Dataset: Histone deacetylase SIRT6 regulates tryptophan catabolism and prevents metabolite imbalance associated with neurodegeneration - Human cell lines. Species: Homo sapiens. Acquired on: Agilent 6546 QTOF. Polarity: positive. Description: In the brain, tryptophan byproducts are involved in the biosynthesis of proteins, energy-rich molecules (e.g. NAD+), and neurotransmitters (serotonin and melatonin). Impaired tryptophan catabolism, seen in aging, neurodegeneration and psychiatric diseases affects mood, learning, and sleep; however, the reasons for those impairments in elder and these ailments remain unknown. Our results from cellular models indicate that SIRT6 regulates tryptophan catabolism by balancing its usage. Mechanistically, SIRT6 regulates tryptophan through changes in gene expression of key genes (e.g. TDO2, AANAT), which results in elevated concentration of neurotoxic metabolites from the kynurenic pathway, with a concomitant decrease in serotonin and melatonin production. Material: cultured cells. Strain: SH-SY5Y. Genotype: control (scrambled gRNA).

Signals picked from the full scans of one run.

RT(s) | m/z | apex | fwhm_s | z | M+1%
478 | 779.427 | 2.9e4 | 8 | - | -
478 | 857.368 | 2.9e4 | 9 | - | -
478 | 857.570 | 2.6e4 | 9 | - | -
478 | 714.725 | 2.6e4 | 9 | - | -
478 | 996.406 | 2.5e4 | 13 | - | -
478 | 909.826 | 2.2e4 | 8 | - | -
478 | 327.188 | 2.0e4 | 5 | - | -
478 | 952.854 | 1.9e4 | 9 | - | -
478 | 225.110 | 1.8e4 | 24 | - | -
478 | 818.847 | 1.8e4 | 6 | 2 | 118
478 | 857.170 | 1.6e4 | 8 | 2 | 151
478 | 712.223 | 1.5e4 | 9 | - | -
478 | 744.496 | 1.4e4 | 6 | - | -
478 | 779.882 | 1.4e4 | 6 | - | -
478 | 909.716 | 1.4e4 | 8 | 3 | 189
478 | 128.107 | 1.4e4 | 6 | - | -
478 | 714.474 | 1.3e4 | 8 | 3 | 137
479 | 360.212 | 4.5e4 | 5 | - | -
479 | 224.074 | 4.1e4 | 5 | - | -
479 | 857.467 | 3.2e4 | 9 | - | -
479 | 766.621 | 2.9e4 | 11 | - | -
479 | 779.700 | 2.9e4 | 9 | - | -
479 | 830.507 | 2.8e4 | 11 | - | -
479 | 766.776 | 2.7e4 | 14 | - | -
479 | 766.854 | 2.7e4 | 11 | - | -
479 | 952.632 | 2.6e4 | 9 | - | -
479 | 952.520 | 2.5e4 | 10 | - | -
479 | 830.423 | 2.5e4 | 11 | 3 | 83
479 | 857.269 | 2.5e4 | 10 | 2 | 61
479 | 714.641 | 2.3e4 | 9 | - | -
479 | 779.790 | 2.1e4 | 8 | - | -
479 | 714.558 | 2.1e4 | 6 | 3 | 85
479 | 952.406 | 2.0e4 | 25 | 3 | 113
479 | 830.341 | 2.0e4 | 10 | 3 | 134
479 | 905.916 | 2.0e4 | 11 | - | -
479 | 767.008 | 1.9e4 | 10 | - | -
479 | 996.505 | 1.8e4 | 14 | - | -
479 | 906.096 | 1.7e4 | 11 | - | -
479 | 996.607 | 1.7e4 | 16 | - | -
479 | 712.150 | 1.7e4 | 14 | - | -
479 | 996.306 | 1.6e4 | 15 | - | -
479 | 803.845 | 1.6e4 | 5 | - | -
479 | 779.335 | 1.6e4 | 8 | - | -
479 | 711.864 | 1.5e4 | 10 | - | -
479 | 996.204 | 1.3e4 | 10 | 2 | 125
481 | 805.156 | 7.0e4 | 6 | 1 | 39
481 | 145.133 | 5.6e4 | 5 | - | -
481 | 830.589 | 3.0e4 | 9 | - | -
481 | 271.115 | 2.9e4 | 5 | - | -
481 | 827.137 | 2.9e4 | 5 | - | -
481 | 766.699 | 2.9e4 | 11 | - | -
481 | 857.472 | 2.5e4 | 8 | - | -
481 | 661.053 | 2.2e4 | 5 | - | -
481 | 766.930 | 2.2e4 | 11 | - | -
481 | 712.079 | 2.0e4 | 11 | - | -
481 | 712.007 | 2.0e4 | 11 | - | -
481 | 711.935 | 1.6e4 | 13 | - | -
481 | 905.734 | 1.4e4 | 8 | - | -
481 | 295.114 | 1.3e4 | 8 | - | -
482 | 241.109 | 9.4e4 | 5 | - | -
482 | 429.270 | 4.5e4 | 5 | - | -
482 | 481.210 | 4.2e4 | 5 | - | -
482 | 909.936 | 3.1e4 | 16 | - | -
482 | 267.119 | 2.8e4 | 9 | - | -
482 | 905.825 | 2.2e4 | 11 | - | -
482 | 906.006 | 2.0e4 | 14 | - | -
482 | 830.842 | 1.7e4 | 11 | - | -
482 | 766.545 | 1.7e4 | 11 | - | -
482 | 906.190 | 1.5e4 | 11 | - | -
483 | 845.082 | 3.6e4 | 13 | - | -
483 | 910.164 | 3.5e4 | 18 | - | -
483 | 789.011 | 3.4e4 | 10 | - | -
483 | 788.811 | 2.7e4 | 13 | 3 | 83
483 | 910.394 | 2.4e4 | 11 | - | -
483 | 239.138 | 2.4e4 | 8 | - | -
483 | 985.928 | 2.4e4 | 10 | - | -
483 | 986.010 | 2.3e4 | 10 | - | -
483 | 739.636 | 2.1e4 | 10 | - | -
483 | 985.760 | 1.9e4 | 11 | - | -
483 | 739.572 | 1.7e4 | 11 | - | -
483 | 195.098 | 1.6e4 | 25 | - | -
483 | 910.473 | 1.6e4 | 11 | - | -
483 | 251.136 | 1.4e4 | 8 | - | -
483 | 788.677 | 1.4e4 | 10 | - | -
483 | 739.511 | 1.4e4 | 8 | - | -
483 | 845.582 | 1.3e4 | 15 | - | -
484 | 76.039 | 1.1e5 | 6 | - | -
484 | 238.045 | 6.7e4 | 5 | - | -
484 | 990.873 | 5.0e4 | 15 | 1 | 41
484 | 992.562 | 4.8e4 | 18 | - | -
484 | 933.413 | 4.8e4 | 13 | 1 | 56
484 | 845.226 | 4.2e4 | 13 | - | -
484 | 845.154 | 4.1e4 | 11 | - | -
484 | 845.297 | 4.0e4 | 11 | - | -
484 | 788.878 | 3.5e4 | 11 | - | -
484 | 845.440 | 3.3e4 | 10 | - | -
484 | 910.242 | 3.3e4 | 13 | - | -
484 | 991.813 | 3.1e4 | 13 | 2 | 73
484 | 845.011 | 3.1e4 | 9 | 2 | 59
484 | 910.010 | 2.6e4 | 13 | - | -
484 | 910.320 | 2.4e4 | 13 | - | -
484 | 788.744 | 2.3e4 | 11 | 3 | 129
484 | 880.946 | 2.2e4 | 14 | - | -
484 | 739.698 | 2.1e4 | 14 | - | -
484 | 739.823 | 2.1e4 | 9 | - | -
484 | 881.611 | 2.0e4 | 14 | - | -
484 | 789.211 | 1.7e4 | 9 | - | -
484 | 952.299 | 1.7e4 | 11 | - | -
484 | 986.095 | 1.6e4 | 14 | - | -
484 | 739.885 | 1.6e4 | 10 | - | -
484 | 834.791 | 1.6e4 | 11 | - | -
484 | 471.280 | 1.5e4 | 6 | - | -
484 | 834.949 | 1.5e4 | 15 | - | -
484 | 835.002 | 1.5e4 | 15 | - | -
484 | 844.939 | 1.4e4 | 13 | - | -
484 | 835.054 | 1.3e4 | 16 | - | -
486 | 933.237 | 1.1e5 | 15 | 1 | 23
486 | 991.626 | 1.1e5 | 14 | 1 | 51
486 | 990.937 | 9.3e4 | 15 | 1 | 18
486 | 932.765 | 9.2e4 | 15 | - | -
486 | 933.296 | 9.1e4 | 15 | 1 | 31
486 | 881.224 | 7.9e4 | 13 | - | -
486 | 881.279 | 7.7e4 | 14 | - | -
486 | 991.688 | 7.6e4 | 13 | 1 | 69
486 | 881.168 | 7.3e4 | 14 | - | -
486 | 196.094 | 7.3e4 | 4 | - | -
486 | 299.100 | 6.3e4 | 4 | - | -
486 | 933.354 | 6.3e4 | 13 | 1 | 50
486 | 881.113 | 6.2e4 | 15 | - | -
486 | 991.751 | 5.6e4 | 11 | 1 | 80
486 | 932.706 | 5.4e4 | 15 | - | -
486 | 881.057 | 5.1e4 | 15 | 3 | 103
486 | 992.499 | 4.9e4 | 14 | - | -
486 | 239.089 | 4.3e4 | 9 | - | -
486 | 881.000 | 4.1e4 | 14 | 3 | 165
486 | 660.130 | 4.0e4 | 5 | - | -
486 | 845.369 | 3.7e4 | 13 | - | -
486 | 788.944 | 3.4e4 | 11 | - | -
486 | 932.646 | 3.3e4 | 13 | - | -
486 | 910.088 | 3.1e4 | 10 | - | -
486 | 881.557 | 2.7e4 | 11 | 1 | 31
486 | 488.114 | 2.2e4 | 5 | - | -
486 | 985.844 | 2.0e4 | 13 | - | -
486 | 997.372 | 1.9e4 | 23 | - | -
486 | 992.998 | 1.8e4 | 15 | 1 | 91
486 | 739.761 | 1.7e4 | 11 | - | -
486 | 994.123 | 1.6e4 | 10 | - | -
486 | 934.643 | 1.6e4 | 9 | - | -
486 | 934.588 | 1.6e4 | 14 | - | -
486 | 986.177 | 1.4e4 | 10 | - | -
486 | 911.857 | 1.4e4 | 11 | - | -
486 | 993.809 | 1.3e4 | 13 | 2 | 86
487 | 318.181 | 4.7e4 | 5 | - | -
487 | 881.446 | 4.5e4 | 14 | - | -
487 | 881.502 | 3.6e4 | 15 | - | -
487 | 933.472 | 2.3e4 | 14 | - | -
487 | 934.471 | 2.3e4 | 14 | - | -
487 | 933.530 | 2.1e4 | 11 | 1 | 75
487 | 990.811 | 2.0e4 | 15 | - | -
487 | 997.514 | 1.8e4 | 23 | - | -
487 | 834.896 | 1.7e4 | 13 | - | -
487 | 993.125 | 1.3e4 | 18 | - | -
488 | 993.061 | 1.8e4 | 14 | 1 | 83
488 | 834.844 | 1.5e4 | 15 | - | -
488 | 846.795 | 1.4e4 | 9 | - | -
488 | 932.586 | 1.3e4 | 15 | - | -
489 | 313.154 | 7.4e4 | 5 | - | -
489 | 209.078 | 4.8e4 | 5 | - | -
489 | 805.879 | 3.9e4 | 21 | - | -
489 | 805.802 | 3.8e4 | 25 | - | -
489 | 183.099 | 3.7e4 | 5 | - | -
489 | 775.959 | 3.0e4 | 23 | - | -
489 | 775.922 | 2.8e4 | 24 | - | -
489 | 805.687 | 2.6e4 | 23 | - | -
489 | 775.884 | 2.5e4 | 20 | 1 | 32
489 | 910.950 | 2.1e4 | 25 | - | -
489 | 910.553 | 1.9e4 | 18 | 1 | 56
489 | 748.496 | 1.4e4 | 16 | - | -
489 | 952.356 | 1.4e4 | 30 | - | -
489 | 187.096 | 1.3e4 | 5 | - | -
491 | 186.112 | 1.1e5 | 5 | - | -
491 | 838.075 | 3.8e4 | 24 | - | -
491 | 776.033 | 3.3e4 | 25 | - | -
491 | 910.819 | 3.2e4 | 24 | 1 | 33
491 | 805.956 | 3.0e4 | 20 | - | -
491 | 872.995 | 2.7e4 | 26 | - | -
491 | 748.353 | 2.2e4 | 23 | - | -
491 | 748.246 | 2.2e4 | 23 | - | -
491 | 997.422 | 1.9e4 | 23 | - | -
491 | 911.775 | 1.8e4 | 19 | - | -
491 | 910.602 | 1.8e4 | 20 | - | -
491 | 997.612 | 1.6e4 | 20 | - | -
491 | 911.081 | 1.5e4 | 14 | - | -
491 | 805.610 | 1.5e4 | 28 | 2 | 70
492 | 429.234 | 4.6e4 | 5 | - | -
492 | 294.113 | 4.3e4 | 5 | 1 | 26
492 | 872.869 | 4.3e4 | 21 | 1 | 25
492 | 872.827 | 3.7e4 | 23 | 1 | 34
492 | 837.955 | 3.6e4 | 20 | 1 | 35
492 | 872.952 | 3.5e4 | 23 | 1 | 26
492 | 451.216 | 2.9e4 | 5 | - | -
492 | 748.282 | 2.8e4 | 19 | - | -
492 | 872.744 | 2.6e4 | 24 | 1 | 55
492 | 952.083 | 2.6e4 | 20 | 1 | 52
492 | 325.121 | 2.5e4 | 5 | - | -
492 | 776.144 | 2.5e4 | 23 | - | -
492 | 837.834 | 2.4e4 | 20 | 1 | 70
492 | 910.993 | 2.1e4 | 21 | - | -
492 | 805.648 | 2.1e4 | 24 | 1 | 57
492 | 997.562 | 1.9e4 | 21 | 1 | 51
492 | 997.320 | 1.9e4 | 20 | - | -
492 | 806.034 | 1.8e4 | 21 | - | -
492 | 722.618 | 1.7e4 | 15 | - | -
492 | 933.588 | 1.6e4 | 15 | - | -
492 | 837.793 | 1.5e4 | 26 | - | -
492 | 722.480 | 1.5e4 | 11 | - | -
492 | 873.867 | 1.4e4 | 11 | - | -
492 | 423.498 | 1.4e4 | 5 | - | -
492 | 873.906 | 1.3e4 | 29 | - | -
492 | 748.532 | 1.3e4 | 19 | - | -
493 | 748.318 | 3.3e4 | 24 | - | -
493 | 910.906 | 3.1e4 | 21 | - | -
493 | 872.785 | 3.1e4 | 21 | - | -
493 | 838.115 | 3.0e4 | 28 | - | -
493 | 776.107 | 2.9e4 | 21 | - | -
493 | 748.389 | 2.8e4 | 19 | - | -
493 | 838.155 | 2.8e4 | 20 | - | -
493 | 952.129 | 2.7e4 | 21 | 1 | 31
493 | 951.993 | 2.6e4 | 21 | - | -
493 | 910.644 | 2.6e4 | 21 | 1 | 46
493 | 952.220 | 2.4e4 | 25 | - | -
493 | 805.996 | 2.3e4 | 20 | - | -
493 | 873.036 | 2.2e4 | 24 | - | -
493 | 952.037 | 2.2e4 | 19 | - | -
493 | 997.467 | 2.2e4 | 23 | - | -
493 | 952.264 | 2.0e4 | 23 | - | -
493 | 748.461 | 1.9e4 | 18 | - | -
493 | 951.947 | 1.8e4 | 23 | - | -
493 | 722.653 | 1.8e4 | 16 | - | -
493 | 722.582 | 1.6e4 | 20 | - | -
493 | 835.406 | 1.6e4 | 8 | 3 | 131
493 | 748.174 | 1.5e4 | 28 | - | -
493 | 806.686 | 1.4e4 | 19 | - | -
494 | 123.044 | 4.6e4 | 5 | - | -
494 | 838.034 | 4.3e4 | 24 | - | -
494 | 805.841 | 4.1e4 | 23 | - | -
494 | 805.726 | 4.0e4 | 20 | 1 | 36
494 | 805.763 | 3.5e4 | 23 | - | -
494 | 910.775 | 3.5e4 | 21 | - | -
494 | 805.918 | 3.4e4 | 20 | - | -
494 | 910.732 | 3.2e4 | 23 | 1 | 40
494 | 776.070 | 3.2e4 | 24 | - | -
494 | 910.863 | 3.1e4 | 21 | 1 | 38
494 | 837.874 | 2.9e4 | 20 | 1 | 49
494 | 952.174 | 2.8e4 | 23 | 1 | 40
494 | 775.848 | 2.0e4 | 20 | 3 | 95
494 | 748.424 | 1.8e4 | 23 | - | -
494 | 748.210 | 1.7e4 | 21 | - | -
494 | 776.217 | 1.7e4 | 18 | - | -
494 | 248.086 | 1.6e4 | 8 | - | -
494 | 997.276 | 1.6e4 | 18 | - | -
494 | 838.792 | 1.4e4 | 19 | - | -
494 | 722.686 | 1.4e4 | 24 | - | -
494 | 843.068 | 1.4e4 | 5 | - | -
494 | 997.180 | 1.3e4 | 19 | - | -
496 | 872.911 | 4.0e4 | 19 | - | -
496 | 837.994 | 3.8e4 | 23 | 1 | 30
496 | 775.996 | 3.5e4 | 24 | - | -
496 | 837.914 | 3.4e4 | 23 | 1 | 46
496 | 838.194 | 2.2e4 | 21 | - | -
496 | 873.078 | 2.1e4 | 20 | - | -
496 | 873.160 | 2.0e4 | 19 | - | -
496 | 838.235 | 1.8e4 | 23 | - | -
496 | 952.311 | 1.8e4 | 20 | - | -
496 | 722.548 | 1.5e4 | 23 | - | -
496 | 911.036 | 1.5e4 | 24 | - | -
496 | 838.274 | 1.4e4 | 18 | - | -
497 | 304.211 | 6.0e4 | 8 | 1 | 17
497 | 910.689 | 3.0e4 | 23 | - | -
497 | 748.139 | 1.5e4 | 15 | - | -
497 | 933.475 | 1.3e4 | 8 | - | -
498 | 186.112 | 1.0e5 | 6 | - | -
498 | 481.174 | 6.8e4 | 5 | - | -
498 | 872.701 | 2.4e4 | 19 | - | -
498 | 172.133 | 1.6e4 | 10 | - | -
500 | 316.128 | 2.6e4 | 5 | - | -
500 | 197.078 | 2.3e4 | 5 | - | -
501 | 160.042 | 9.4e4 | 5 | - | -
501 | 483.153 | 6.5e4 | 5 | - | -
501 | 664.170 | 6.1e4 | 6 | - | -
501 | 157.086 | 4.0e4 | 5 | - | -
501 | 374.170 | 2.2e4 | 11 | - | -
501 | 307.115 | 2.0e4 | 6 | - | -
501 | 175.096 | 2.0e4 | 5 | - | -
501 | 263.104 | 1.8e4 | 5 | - | -
502 | 368.127 | 4.8e4 | 5 | - | -
502 | 394.196 | 2.4e4 | 5 | - | -
502 | 338.051 | 1.6e4 | 5 | - | -
502 | 267.156 | 1.4e4 | 6 | - | -
503 | 90.976 | 9.8e4 | 90 | - | -
503 | 272.185 | 7.6e4 | 5 | - | -
503 | 185.115 | 3.3e4 | 8 | - | -
505 | 204.105 | 1.1e5 | 5 | - | -
505 | 116.107 | 1.1e5 | 6 | - | -
505 | 165.088 | 6.0e4 | 5 | - | -
505 | 194.081 | 5.6e4 | 6 | - | -
505 | 143.106 | 2.1e4 | 5 | - | -
506 | 182.190 | 1.9e4 | 5 | - | -
506 | 538.153 | 1.6e4 | 9 | - | -
506 | 944.996 | 1.4e4 | 5 | 2 | 81
506 | 649.318 | 1.4e4 | 5 | - | -
507 | 273.167 | 9.6e4 | 8 | 1 | 14
507 | 481.174 | 7.4e4 | 6 | - | -
507 | 217.154 | 4.8e4 | 6 | - | -
507 | 156.042 | 3.0e4 | 33 | - | -
507 | 800.857 | 2.7e4 | 5 | 2 | 67
507 | 251.185 | 2.2e4 | 9 | - | -
507 | 199.094 | 1.3e4 | 8 | - | -
508 | 789.866 | 4.7e4 | 5 | 2 | 73
508 | 351.100 | 4.2e4 | 5 | - | -
508 | 290.142 | 2.7e4 | 5 | - | -
508 | 373.082 | 2.6e4 | 5 | - | -
508 | 271.151 | 1.3e4 | 15 | - | -
510 | 80.948 | 4.5e4 | 86 | - | -
510 | 269.104 | 1.4e4 | 5 | - | -
511 | 158.961 | 7.2e4 | 202 | - | -
511 | 537.150 | 4.7e4 | 11 | - | -
511 | 868.239 | 1.4e4 | 6 | 3 | 87
512 | 208.096 | 4.6e4 | 5 | - | -
512 | 122.060 | 3.8e4 | 5 | - | -
513 | 138.055 | 5.8e4 | 6 | - | -
513 | 137.060 | 2.5e4 | 5 | - | -
513 | 223.094 | 1.9e4 | 6 | - | -
513 | 221.114 | 1.7e4 | 5 | - | -
515 | 172.042 | 1.1e5 | 6 | - | -
515 | 440.148 | 9.6e4 | 5 | 1 | 25
515 | 83.060 | 2.4e4 | 383 | - | -
515 | 207.099 | 1.5e4 | 13 | - | -
516 | 229.141 | 5.5e4 | 11 | - | -
516 | 448.187 | 1.3e4 | 9 | - | -
517 | 220.096 | 1.1e5 | 5 | - | -
517 | 260.089 | 1.0e5 | 5 | - | -
517 | 399.026 | 8.8e4 | 8 | 1 | 23
517 | 753.082 | 8.2e4 | 5 | - | -
517 | 639.227 | 7.7e4 | 5 | 1 | 34
517 | 617.244 | 7.5e4 | 5 | 1 | 37
517 | 285.130 | 7.5e4 | 5 | - | -
517 | 347.082 | 6.4e4 | 9 | 1 | 18
517 | 238.035 | 5.7e4 | 6 | - | -
517 | 393.018 | 5.2e4 | 6 | - | -
517 | 246.021 | 4.3e4 | 6 | - | -
517 | 230.046 | 2.8e4 | 6 | 2 | 41
517 | 281.135 | 2.6e4 | 8 | - | -
517 | 247.021 | 2.2e4 | 6 | - | -
517 | 775.063 | 2.0e4 | 5 | - | -
517 | 456.985 | 1.8e4 | 6 | - | -
517 | 457.988 | 1.8e4 | 6 | - | -
517 | 914.968 | 1.5e4 | 6 | - | -
517 | 245.138 | 1.4e4 | 5 | - | -
517 | 233.530 | 1.3e4 | 5 | - | -
518 | 224.125 | 3.1e4 | 5 | - | -
518 | 417.037 | 2.6e4 | 8 | - | -
518 | 311.145 | 2.4e4 | 10 | - | -
518 | 374.113 | 2.1e4 | 5 | - | -
518 | 217.522 | 1.6e4 | 5 | - | -
518 | 155.070 | 1.4e4 | 5 | - | -
520 | 661.235 | 8.4e4 | 5 | 1 | 38
520 | 751.135 | 2.8e4 | 6 | 1 | 38
520 | 729.152 | 2.6e4 | 5 | - | -
521 | 160.042 | 7.5e4 | 6 | - | -
521 | 474.189 | 4.5e4 | 5 | - | -
521 | 210.112 | 4.0e4 | 6 | - | -
521 | 454.163 | 3.5e4 | 5 | - | -
521 | 353.380 | 2.9e4 | 5 | - | -
521 | 216.548 | 2.8e4 | 8 | 2 | 31
521 | 913.022 | 2.7e4 | 8 | - | -
521 | 398.172 | 1.6e4 | 8 | - | -
521 | 369.224 | 1.6e4 | 11 | - | -
521 | 457.015 | 1.5e4 | 6 | - | -
521 | 373.061 | 1.3e4 | 5 | - | -
522 | 384.235 | 7.7e4 | 8 | - | -
522 | 357.087 | 5.6e4 | 5 | - | -
522 | 749.187 | 3.8e4 | 6 | 1 | 42
522 | 419.061 | 1.9e4 | 5 | - | -
522 | 202.180 | 1.8e4 | 5 | - | -
522 | 164.143 | 1.3e4 | 8 | - | -
523 | 397.079 | 8.0e4 | 9 | 1 | 17
523 | 362.253 | 3.9e4 | 6 | - | -
523 | 269.136 | 2.2e4 | 13 | - | -
523 | 771.169 | 1.9e4 | 6 | - | -
523 | 255.120 | 1.8e4 | 8 | - | -
525 | 410.137 | 8.6e4 | 5 | 1 | 23
525 | 253.104 | 2.5e4 | 6 | - | -
525 | 455.038 | 1.7e4 | 5 | - | -
526 | 274.201 | 7.1e4 | 10 | - | -
526 | 193.083 | 6.0e4 | 5 | - | -
526 | 267.156 | 4.3e4 | 6 | - | -
526 | 171.101 | 3.7e4 | 11 | - | -
526 | 188.128 | 2.3e4 | 6 | - | -
526 | 227.163 | 1.5e4 | 6 | - | -
